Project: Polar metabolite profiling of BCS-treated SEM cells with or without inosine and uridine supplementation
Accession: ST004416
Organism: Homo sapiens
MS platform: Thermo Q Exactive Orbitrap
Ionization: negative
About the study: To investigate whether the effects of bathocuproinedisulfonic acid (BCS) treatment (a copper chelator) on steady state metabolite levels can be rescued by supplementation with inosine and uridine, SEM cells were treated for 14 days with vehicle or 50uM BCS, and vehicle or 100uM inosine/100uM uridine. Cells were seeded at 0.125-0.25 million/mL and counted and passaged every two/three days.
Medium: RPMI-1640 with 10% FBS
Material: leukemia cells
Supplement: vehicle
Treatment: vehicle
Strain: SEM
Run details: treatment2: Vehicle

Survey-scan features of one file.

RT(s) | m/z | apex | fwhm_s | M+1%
555 | 99.009 | 9.6e6 | 7 | 5
555 | 75.009 | 2.6e6 | 5 | -
557 | 191.021 | 1.3e8 | 23 | 7
557 | 427.054 | 3.7e7 | 20 | 13
557 | 383.047 | 1.2e7 | 18 | 14
557 | 165.041 | 1.1e7 | 24 | 7
557 | 426.057 | 8.6e6 | 20 | -
557 | 101.025 | 7.3e6 | 8 | -
557 | 341.073 | 3.5e6 | 32 | 14
558 | 129.021 | 8.1e7 | 24 | 6
558 | 409.043 | 5.7e7 | 20 | 14
558 | 87.009 | 3.4e7 | 18 | 3
558 | 391.032 | 2.5e7 | 22 | 13
558 | 401.057 | 1.8e7 | 17 | 17
558 | 111.010 | 1.5e7 | 27 | 5
558 | 419.068 | 1.4e7 | 16 | 15
558 | 408.047 | 1.4e7 | 20 | -
558 | 85.029 | 6.4e6 | 16 | 5
558 | 390.036 | 6.0e6 | 22 | -
558 | 425.003 | 1.8e6 | 17 | 15
559 | 148.035 | 5.7e6 | 23 | 18
560 | 101.025 | 7.0e6 | 17 | -
560 | 89.024 | 1.9e6 | 28 | -
562 | 75.009 | 1.0e7 | 7 | -
562 | 135.031 | 7.0e6 | 14 | -
564 | 145.016 | 6.6e6 | 44 | -
565 | 207.015 | 1.9e7 | 17 | 8
565 | 425.038 | 1.5e7 | 23 | 13
565 | 277.943 | 8.8e6 | 18 | 8
565 | 105.020 | 3.8e6 | 8 | -
565 | 83.014 | 2.3e6 | 12 | 10
566 | 75.009 | 1.2e7 | 15 | -
568 | 163.026 | 2.0e7 | 17 | 6
568 | 407.027 | 1.4e7 | 20 | 13
568 | 424.041 | 4.0e6 | 19 | -
568 | 406.031 | 3.6e6 | 24 | -
573 | 94.981 | 3.6e6 | 14 | -
580 | 94.981 | 3.6e6 | 21 | -
581 | 127.005 | 2.3e6 | 68 | -
584 | 377.017 | 5.6e6 | 15 | 12
584 | 395.027 | 5.6e6 | 14 | 12
584 | 177.005 | 1.9e6 | 16 | 7
586 | 133.016 | 3.3e7 | 14 | 5
586 | 105.020 | 8.6e6 | 16 | 3
586 | 349.022 | 4.3e6 | 17 | 12
586 | 351.038 | 3.7e6 | 13 | 15
586 | 333.027 | 3.6e6 | 13 | 13
586 | 319.011 | 2.6e6 | 10 | 11
586 | 361.022 | 1.9e6 | 14 | 11
587 | 115.005 | 4.0e6 | 17 | 4
588 | 179.057 | 1.9e7 | 17 | 6
591 | 111.010 | 4.2e6 | 14 | -
593 | 365.036 | 1.7e6 | 12 | 13
595 | 393.012 | 7.4e6 | 20 | 12
595 | 392.016 | 1.9e6 | 17 | -
596 | 170.995 | 2.0e6 | 12 | 6
597 | 99.009 | 2.0e6 | 16 | -
600 | 94.981 | 3.7e6 | 21 | -
600 | 87.009 | 2.1e6 | 9 | -
601 | 135.026 | 2.1e6 | 6 | -
602 | 117.021 | 1.8e6 | 8 | -
605 | 135.031 | 4.2e8 | 20 | 0
605 | 207.015 | 1.0e8 | 17 | 7
605 | 136.034 | 2.0e7 | 21 | 1
605 | 425.027 | 7.9e6 | 30 | 11
605 | 565.048 | 5.1e6 | 14 | 16
605 | 415.037 | 4.0e6 | 16 | 15
605 | 437.018 | 3.7e6 | 20 | -
609 | 75.009 | 4.3e6 | 21 | -
609 | 456.993 | 3.2e6 | 20 | 18
609 | 228.997 | 1.8e6 | 33 | -
610 | 423.022 | 2.2e8 | 33 | 14
610 | 422.026 | 5.3e7 | 34 | -
610 | 129.021 | 5.1e6 | 14 | -
610 | 735.981 | 1.9e6 | 19 | 32
611 | 135.035 | 2.2e6 | 20 | -
612 | 394.965 | 2.2e8 | 5 | 17
612 | 257.981 | 4.8e7 | 5 | 13
612 | 306.985 | 2.5e7 | 5 | 11
612 | 505.988 | 1.5e7 | 20 | 13
612 | 153.998 | 1.5e7 | 8 | -
612 | 138.987 | 6.2e6 | 5 | -
612 | 229.987 | 3.8e6 | 6 | -
612 | 152.990 | 3.8e6 | 8 | -
612 | 602.987 | 3.5e6 | 8 | -
612 | 276.987 | 1.8e6 | 10 | -
612 | 350.975 | 1.7e6 | 8 | -
613 | 527.957 | 4.2e6 | 23 | 23
613 | 263.475 | 3.5e6 | 19 | 27
615 | 380.064 | 2.2e6 | 16 | 10
616 | 379.032 | 1.1e7 | 27 | 12
616 | 378.036 | 2.7e6 | 28 | -
616 | 426.021 | 1.7e6 | 16 | -
620 | 363.038 | 6.2e6 | 24 | 13
622 | 94.981 | 3.5e6 | 6 | -
636 | 119.000 | 6.2e6 | 9 | 3
637 | 335.006 | 5.5e6 | 14 | 10
643 | 94.981 | 3.9e6 | 38 | -
646 | 335.043 | 4.6e6 | 20 | 10
652 | 267.036 | 2.7e6 | 18 | 9
